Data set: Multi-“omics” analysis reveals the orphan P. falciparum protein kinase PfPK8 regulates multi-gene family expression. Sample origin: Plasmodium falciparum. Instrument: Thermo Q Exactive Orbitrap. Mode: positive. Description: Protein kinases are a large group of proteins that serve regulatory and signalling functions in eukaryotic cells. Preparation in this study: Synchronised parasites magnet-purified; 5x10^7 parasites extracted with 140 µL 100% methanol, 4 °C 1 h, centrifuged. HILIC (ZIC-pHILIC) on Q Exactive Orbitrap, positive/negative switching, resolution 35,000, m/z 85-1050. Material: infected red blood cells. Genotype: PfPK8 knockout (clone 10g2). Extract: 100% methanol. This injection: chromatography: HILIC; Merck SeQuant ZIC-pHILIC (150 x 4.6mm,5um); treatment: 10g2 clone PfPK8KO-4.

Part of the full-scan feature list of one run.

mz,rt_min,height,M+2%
227.175,4.85,5.9e6,-
371.265,4.85,4.7e6,-
300.203,4.85,1.9e6,-
282.279,4.91,6.5e6,-
259.165,4.92,4.7e6,-
87.400,4.92,2.6e6,-
284.295,4.92,1.3e6,-
338.341,4.94,1.8e6,-
414.234,5.00,2.8e6,-
610.540,5.02,3.1e6,-
634.540,5.06,2.8e6,-
256.263,5.08,1.5e6,-
660.556,5.08,1.5e6,-
613.559,5.14,4.3e6,-
87.624,5.14,4.3e6,-
360.319,5.14,2.6e6,-
212.095,5.16,6.2e6,-
128.070,5.16,2.0e6,-
145.097,5.16,1.8e6,-
118.086,5.16,1.8e6,-
348.311,5.19,2.0e7,-
87.624,5.19,3.8e6,-
341.305,5.19,2.8e6,-
637.560,5.21,1.6e6,-
788.615,5.33,8.1e7,-
376.342,5.33,2.0e7,5
763.600,5.33,1.4e7,-
331.284,5.33,1.4e7,-
87.624,5.33,4.4e6,-
349.314,5.33,4.3e6,-
636.556,5.33,3.8e6,-
791.629,5.33,2.9e6,-
87.400,5.33,2.7e6,-
635.543,5.33,1.4e6,-
612.556,5.35,9.7e6,-
638.571,5.35,6.5e6,-
640.587,5.35,6.2e6,-
343.197,5.35,2.3e6,-
586.541,5.35,1.5e6,-
359.315,5.36,1.0e7,-
760.730,5.36,2.6e6,-
760.701,5.50,1.4e6,-
332.288,5.52,3.3e6,-
776.612,5.52,3.1e6,-
641.590,5.52,2.6e6,-
87.400,5.52,2.4e6,-
313.273,5.69,3.9e6,-
790.624,5.70,1.2e7,-
87.735,5.74,1.9e6,-
384.188,5.74,1.6e6,-
87.400,6.13,1.4e6,-
87.735,6.14,1.5e6,-
417.198,6.44,3.5e6,-
87.624,6.54,2.0e6,-
900.800,6.60,1.5e6,-
87.624,6.87,1.6e6,-
874.785,6.88,2.2e6,-
848.770,6.88,1.6e6,-
898.785,6.91,1.6e6,-
876.800,6.95,2.6e6,-
872.770,6.95,1.7e6,-
850.785,7.06,1.5e6,-
882.606,7.09,2.2e6,-
130.159,7.10,1.4e6,-
790.558,7.30,4.0e6,-
791.562,7.36,1.9e6,-
813.684,7.55,1.8e7,-
815.699,7.55,1.7e7,15
811.669,7.55,2.7e6,-
801.684,7.55,1.5e6,17
814.688,7.63,9.9e6,-
787.669,7.63,6.3e6,12
785.653,7.63,1.6e6,-
812.673,7.63,1.5e6,-
703.575,7.73,4.2e7,13
243.170,7.73,6.2e6,-
731.606,7.73,4.1e6,28
701.559,7.73,3.5e6,-
689.559,7.73,3.5e6,-
675.543,7.73,3.4e6,14
215.175,7.73,3.1e6,-
401.264,7.73,3.1e6,-
122.096,7.73,2.1e6,-
729.591,7.73,1.5e6,-
441.344,7.74,4.8e6,-
216.159,7.74,3.3e6,-
387.249,7.76,8.0e7,3
230.248,7.76,1.6e6,-
298.347,7.77,4.3e6,-
601.335,7.77,2.6e6,-
613.417,7.77,2.4e6,-
442.325,7.77,2.4e6,-
524.371,7.77,2.2e6,-
522.355,7.77,2.2e6,-
695.507,7.77,1.8e6,-
466.328,7.77,1.6e6,-
482.324,7.77,1.5e6,-
583.323,7.77,1.5e6,-
480.345,7.77,1.5e6,-
701.493,7.77,1.5e6,-
